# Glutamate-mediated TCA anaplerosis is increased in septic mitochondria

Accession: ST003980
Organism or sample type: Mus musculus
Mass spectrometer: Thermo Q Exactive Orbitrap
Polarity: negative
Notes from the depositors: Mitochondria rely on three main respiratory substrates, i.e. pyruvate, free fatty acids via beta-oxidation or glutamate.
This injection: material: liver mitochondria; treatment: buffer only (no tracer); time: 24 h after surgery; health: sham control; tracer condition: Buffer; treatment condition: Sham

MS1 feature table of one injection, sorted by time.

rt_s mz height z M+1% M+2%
1481 144.103 4.6e5 - - -
1481 284.269 2.6e5 - - -
1482 297.219 3.8e5 1 19 -
1483 241.157 4.6e5 1 16 -
1483 353.282 1.0e6 1 22 -
1484 300.255 2.4e6 1 18 -
1484 142.124 1.2e6 1 9 -
1484 274.203 1.2e6 - - -
1484 169.124 3.6e5 1 14 -
1485 223.096 6.6e5 1 13 -
1485 244.156 4.1e5 1 16 -
1486 223.146 4.8e5 1 13 -
1486 428.315 2.8e5 - - -
1486 275.207 2.1e5 - - -
1486 141.092 1.4e6 1 8 -
1486 155.119 2.1e5 - - -
1487 139.077 4.2e6 - - -
1487 214.182 2.8e6 - - -
1489 113.022 4.0e5 - - -
1490 228.161 8.1e5 1 13 -
1490 298.203 4.0e5 1 19 -
1491 185.130 5.5e5 1 9 -
1492 73.030 1.1e6 - - -
1493 229.156 2.5e5 - - -
1493 173.119 2.3e5 - - -
1494 376.137 2.7e5 - - -
1494 264.162 2.2e5 - - -
1494 490.242 2.2e5 - - -
1494 249.033 7.7e5 1 16 -
1494 472.156 5.8e5 - - -
1494 573.279 2.6e5 1 32 -
1494 497.263 1.9e5 - - -
1495 155.033 7.4e5 - - -
1495 352.175 7.0e5 - - -
1495 386.256 3.3e5 - - -
1495 262.122 3.3e5 - - -
1495 346.095 3.1e5 - - -
1495 510.393 2.0e5 - - -
1496 171.123 1.6e6 1 4 -
1496 182.156 1.2e6 - - -
1496 973.541 1.0e6 1 63 16
1496 311.124 6.2e5 - - -
1496 284.105 5.1e5 - - -
1496 227.143 4.6e5 1 16 -
1496 639.287 2.3e5 1 32 -
1496 657.372 2.1e5 - - -
1496 493.330 2.1e5 - - -
1496 724.413 4.7e6 1 36 9
1496 390.152 4.0e6 1 19 -
1496 240.161 2.6e6 - - -
1496 557.284 1.8e6 1 32 6
1496 322.165 4.7e5 1 22 -
1496 806.414 2.7e5 1 39 -
1497 408.238 1.0e6 1 24 -
1497 294.133 8.5e5 1 16 -
1497 126.129 6.9e5 - - -
1497 566.456 5.3e5 1 47 -
1497 436.221 8.7e5 - - -
1497 124.041 6.5e5 - - -
1497 274.105 3.2e5 - - -
1497 381.241 2.9e5 - - -
1498 226.141 6.5e5 - - -
1498 489.297 2.2e5 - - -
1499 437.304 1.5e6 1 28 -
1499 211.148 1.1e6 1 13 -
1499 152.072 4.5e5 - - -
1499 166.088 2.3e5 - - -
1500 154.088 5.1e5 - - -
1500 240.161 4.0e6 1 16 -
1500 110.976 3.0e6 - - -
1500 209.068 8.7e5 1 18 8
1500 246.127 3.6e5 1 19 39
1500 296.188 2.2e5 - - -
1501 211.148 1.2e6 1 12 13
1501 269.089 1.1e6 1 11 8
1501 282.172 8.8e5 - - -
1501 258.172 4.6e5 - - -
1501 200.130 8.3e5 - - -
1502 292.154 1.5e6 1 18 -
1502 199.135 1.5e6 1 16 7
1502 210.159 4.8e5 - - -
1502 210.139 3.6e5 - - -
1502 430.145 2.0e5 - - -
1503 210.161 2.7e5 - - -
1503 124.041 8.7e5 1 9 -
1503 128.108 5.3e5 - - -
1503 301.178 2.0e5 - - -
1504 284.261 4.2e6 - - -
1504 244.156 5.4e5 - - -
1504 366.264 3.6e5 - - -
1504 210.162 2.6e5 - - -
1504 223.021 1.9e6 - - -
1505 210.157 1.2e6 1 4 -
1508 139.077 2.0e6 - - -
1508 209.005 1.9e5 - - -
1509 285.256 2.2e5 - - -
1511 214.182 2.3e6 - - -
1511 314.198 2.1e5 - - -
1511 212.130 2.1e5 - - -
1512 347.235 1.2e6 1 20 -
1512 318.100 2.0e5 - - -
1514 312.183 4.2e5 1 22 -
1514 227.091 3.2e5 - - -
1516 340.306 2.1e5 - - -
1517 142.124 1.0e6 1 8 -
1517 353.282 1.0e6 1 23 -
1517 323.110 4.4e5 - - -
1517 242.110 3.0e5 - - -
1517 210.158 2.1e5 - - -
1518 200.166 7.6e5 1 12 -
1518 210.156 3.5e5 - - -
1518 400.328 3.1e5 - - -
1518 305.024 1.5e6 - - -
1521 210.146 3.5e5 - - -
1522 227.130 3.7e5 1 15 -
1522 324.180 3.7e5 1 22 -
1522 264.159 2.7e5 1 17 -
1522 237.162 2.6e5 - - -
1523 283.240 3.1e5 - - -
1524 284.188 2.0e5 - - -
1525 229.145 3.1e6 1 13 -
1525 343.261 5.9e5 1 21 -
1525 296.188 3.7e5 1 22 -
1525 243.172 2.5e6 1 13 -
1525 325.176 2.1e5 - - -
1526 134.007 4.1e6 - - -
1526 311.199 3.9e6 1 18 -
1526 138.093 3.0e5 - - -
1527 334.020 2.9e5 - - -
1528 134.007 4.8e6 1 8 4
1528 87.045 4.8e6 - - -
1528 165.980 1.0e6 1 8 9
1528 150.002 1.0e6 1 9 -
1528 252.017 6.7e5 1 14 8
1528 373.272 3.7e5 1 20 -
1528 298.203 2.9e6 1 18 -
1529 140.109 5.9e5 - - -
1529 268.193 5.4e5 1 17 -
1529 380.207 2.0e5 - - -
1530 215.130 2.9e5 - - -
1530 293.138 2.8e5 - - -
1531 87.045 4.8e6 - - -
1531 661.361 2.2e5 - - -
1532 236.097 3.0e6 1 9 4
1532 231.161 1.2e6 1 14 -
1532 173.119 1.0e6 1 10 -
1532 233.117 6.1e5 1 14 -
1532 213.150 2.8e5 - - -
1532 210.146 2.1e5 - - -
1533 280.193 6.2e5 1 15 -
1535 310.165 4.3e5 - - -
1535 309.181 2.6e5 - - -
1535 158.119 1.1e6 1 8 -
1536 347.235 1.7e6 1 21 -
1536 239.141 6.3e5 1 12 -
1536 184.171 2.1e5 - - -
1537 268.156 2.0e5 - - -
1538 227.177 3.0e6 1 13 -
1538 209.096 3.0e5 - - -
1538 258.172 2.3e5 - - -
1539 340.250 3.0e6 1 20 2
1540 256.156 4.4e5 1 13 -
1541 253.146 5.3e5 1 18 -
1541 214.182 2.6e6 - - -
1541 283.240 6.6e5 1 16 -
1541 415.319 3.2e5 1 20 -
1541 209.156 2.5e5 - - -
1542 141.092 3.9e6 1 9 -
1542 211.135 2.5e6 - - -
1542 330.230 3.7e5 1 18 -
1542 294.245 1.9e5 - - -
1542 223.096 1.2e6 - - -
1542 305.099 2.7e5 - - -
1543 165.129 2.7e5 - - -
1544 268.229 2.8e5 - - -
1544 297.256 1.9e5 - - -
1545 215.185 3.4e5 - - -
1545 224.130 2.1e5 - - -
1545 239.177 2.0e6 1 14 -
1545 367.298 8.6e5 1 22 -
1545 166.088 2.9e5 - - -
1546 183.140 6.1e5 - - -
1546 299.271 4.0e5 1 19 -
1548 193.088 2.2e5 - - -
1548 99.009 2.1e5 - - -
1548 142.021 1.0e6 - - -
1548 284.188 5.4e5 1 20 -
1549 228.161 3.9e6 1 12 -
1549 310.165 4.4e5 1 19 -
1549 185.119 3.7e5 - - -
1550 98.061 9.2e5 1 6 -
1550 212.166 4.5e5 1 15 -
1550 131.072 2.6e5 - - -
1550 193.088 2.3e5 - - -
1550 143.108 1.9e6 - - -
1552 380.207 4.5e5 1 22 -
1553 277.146 4.1e5 1 16 -
1553 252.162 2.1e5 - - -
1554 143.108 4.6e6 1 9 -
1554 225.112 1.0e6 1 11 -
1554 304.066 4.5e5 1 15 -
1554 307.115 2.5e5 - - -
1555 193.091 8.1e5 1 9 -
1555 312.183 2.8e5 1 21 -
1555 278.141 1.9e5 - - -
1555 172.098 5.2e5 1 8 -
1555 281.225 4.7e5 1 15 -
1556 252.198 2.5e5 - - -
1557 293.188 8.0e5 1 18 -
1557 296.188 7.7e5 - - -
1557 270.245 3.4e5 - - -
1557 303.194 2.2e5 - - -
1557 198.151 2.1e5 - - -
1558 223.021 2.6e6 - - -
1559 305.083 3.0e5 - - -
1559 284.188 2.5e5 - - -
1560 371.257 2.6e5 1 19 -
1560 222.114 2.0e5 - - -
1561 322.165 2.4e6 1 15 -
1562 404.168 6.4e5 1 20 -
1562 300.219 2.0e5 - - -
1562 170.119 1.5e6 - - -
1562 314.199 5.8e5 1 21 -
1562 325.214 2.0e5 - - -
1563 209.156 1.4e6 1 14 -
1563 253.146 1.2e6 1 16 -
1563 188.112 3.5e5 - - -
1563 236.079 3.1e5 - - -
1564 257.188 3.0e5 - - -
1565 209.086 2.6e5 - - -
1566 279.161 3.2e5 - - -
1566 427.356 3.2e5 1 25 -
1566 367.334 2.2e5 - - -
1567 514.287 4.5e6 1 26 4
1568 342.303 3.7e5 - - -
1569 321.129 2.6e5 - - -
1570 294.185 3.7e5 - - -
1570 512.271 3.1e5 1 27 -
1570 226.182 3.7e6 1 14 -
1570 227.072 2.2e5 - - -
1571 286.203 1.4e6 1 16 -
1571 318.230 8.1e5 - - -
1571 359.256 2.4e5 - - -
1572 343.261 1.6e6 1 21 -
1572 283.240 8.0e5 1 19 -
1573 296.188 6.1e5 - - -
1573 339.230 3.8e5 - - -
1573 319.217 2.8e5 - - -
1573 286.167 2.7e5 1 19 -
1573 187.135 2.9e5 - - -
1575 208.135 5.2e5 1 12 -
1575 230.177 3.1e6 1 14 -
1575 252.074 4.8e5 - - -
1576 298.203 4.7e6 1 18 1
1576 145.087 2.7e6 1 7 -
1576 380.207 7.6e5 1 20 -
1576 462.210 1.9e5 - - -
1578 227.130 4.0e6 1 13 -
1578 183.140 1.4e6 1 11 -
1578 213.150 6.1e5 1 13 -
1578 303.006 2.4e5 - - -
1579 243.125 2.0e5 - - -
1579 87.045 4.8e6 - - -
1579 281.144 6.7e5 1 16 -
1579 241.050 5.7e5 - - -
1579 315.182 4.3e5 1 19 -
1579 363.230 2.2e5 - - -
1582 282.209 9.2e5 - - -
1582 143.108 2.7e6 1 9 -
1582 225.112 4.8e5 - - -
1583 127.002 1.1e6 - - -
1583 263.014 6.1e5 - - -
1583 185.044 7.4e5 - - -
1585 342.230 2.7e5 1 19 -
1585 251.214 2.2e5 - - -
1586 223.182 7.0e5 1 13 -
1586 371.257 5.6e5 1 18 -
1586 297.048 5.2e5 - - -
1586 215.166 3.6e5 1 15 -
1586 279.209 1.4e6 1 18 -
1586 223.135 2.6e5 1 17 -
1587 192.140 2.8e5 - - -
1588 242.177 1.6e6 1 14 -
1588 329.250 6.9e5 - - -
1588 243.172 2.7e5 - - -
1588 186.151 2.5e5 - - -
1588 337.287 2.9e5 1 27 -
1589 445.189 5.1e5 1 28 -
1589 102.056 2.2e5 - - -
1590 301.113 2.4e5 - - -
1590 222.187 2.3e5 - - -
1591 281.225 3.2e6 1 16 -
1592 223.029 4.2e6 1 4 10
1592 239.061 3.3e6 1 5 10
1592 240.060 5.1e5 - - -
1592 252.198 2.3e5 - - -
1592 228.161 2.6e6 1 13 -
1592 296.188 9.2e5 1 15 -
1592 329.250 7.3e5 - - -
1592 224.029 6.3e5 - - -
1592 214.146 2.1e5 - - -
1592 253.084 1.9e5 - - -
1593 310.204 6.1e5 1 20 -
1595 334.251 8.1e5 1 20 -
1595 329.250 6.6e5 - - -
1595 195.140 3.1e5 - - -
1595 229.145 2.6e5 - - -
1595 415.319 2.8e5 1 25 -
1598 342.266 8.5e5 1 19 -
1598 145.087 4.3e6 - - -
1598 243.161 2.2e6 1 14 -
1598 270.245 3.3e5 1 18 -
1598 225.151 1.9e5 - - -
1599 265.143 5.1e5 1 16 -
1599 383.293 2.5e5 - - -
1600 462.210 5.8e5 1 25 -
1600 380.207 2.3e6 1 17 -
1600 187.135 1.2e6 1 10 -
1600 314.198 5.1e5 1 18 -
1601 295.204 6.1e5 1 15 -
1602 467.276 4.2e5 1 24 -
1602 411.288 2.1e5 - - -
1603 362.256 1.9e5 - - -
1604 155.108 1.9e5 - - -
1606 345.017 6.1e5 - - -
1606 207.140 5.6e5 1 17 -
1606 227.166 2.9e5 - - -
1606 277.029 2.2e5 - - -
1606 251.052 2.0e5 - - -
1607 253.193 2.1e5 - - -
1608 140.109 4.0e6 1 8 -
1608 299.235 3.7e6 1 17 -
1608 211.135 3.7e6 1 14 -
1608 266.214 3.3e6 1 18 -
1608 326.235 3.1e6 1 20 -
1608 383.257 1.2e6 - - -
1608 280.193 9.8e5 1 17 -
1608 167.145 7.1e5 - - -
1608 309.220 5.9e5 1 17 -
1608 302.190 4.0e5 1 23 35
1608 154.064 2.1e5 - - -
1609 225.162 7.0e5 1 19 -
1609 402.343 2.6e5 - - -
1609 381.238 4.6e5 1 24 -
1610 194.156 2.6e6 1 14 -
1610 547.330 5.1e5 - - -
1610 272.188 4.5e5 1 14 -
1610 318.185 3.8e5 1 16 -
1610 384.260 2.4e5 - - -
1610 377.295 2.1e5 - - -
1610 223.135 1.9e5 - - -
1610 401.340 1.1e6 - - -
1610 239.068 9.0e5 1 13 -
1612 367.262 3.2e5 1 23 -
1612 406.184 3.1e5 - - -
1612 400.328 3.1e5 - - -
1612 283.105 2.0e5 - - -
1613 198.187 3.5e6 1 15 -
1613 339.303 2.0e6 1 22 -
1613 142.124 1.5e6 1 8 -
1613 318.981 4.7e5 - - -
1613 312.183 3.3e5 - - -
1613 223.084 2.8e5 - - -
1613 324.180 2.5e5 1 21 -
1613 214.146 2.2e5 - - -
1613 181.010 3.8e5 - - -
1614 113.022 8.4e5 - - -
1614 375.280 3.1e5 - - -
1614 345.277 2.7e5 - - -
1614 99.007 2.3e5 - - -
1614 256.193 9.7e5 1 15 -
1614 353.246 8.2e5 1 24 -
1614 296.188 4.7e5 1 17 -
1614 196.099 2.2e5 - - -
1615 236.106 4.4e6 1 13 -
1615 221.155 3.0e6 1 14 -
1615 375.180 1.4e6 1 21 -
1615 220.148 1.2e6 1 15 -
1615 251.166 3.8e5 1 17 -
1615 254.177 3.6e5 - - -
1615 457.184 2.6e5 - - -
1615 239.166 2.6e5 - - -
1616 312.292 1.4e6 1 21 -
1616 246.982 2.6e5 - - -
1617 191.108 7.8e5 1 13 -
1617 310.204 2.5e5 - - -
1617 167.108 2.4e5 - - -
1617 353.282 2.4e5 1 25 -
1618 498.291 4.3e5 1 32 -
1619 329.250 8.7e5 - - -
1619 155.108 3.4e5 - - -
1619 299.187 2.3e5 - - -
1619 374.246 6.2e5 1 26 -
1619 395.330 2.6e5 1 23 -
1619 434.268 2.1e5 1 25 -
1620 309.172 3.5e5 - - -
1620 227.130 3.3e5 - - -
1620 155.072 2.2e5 - - -
1621 367.298 2.1e5 1 27 -
1621 143.022 2.1e5 - - -
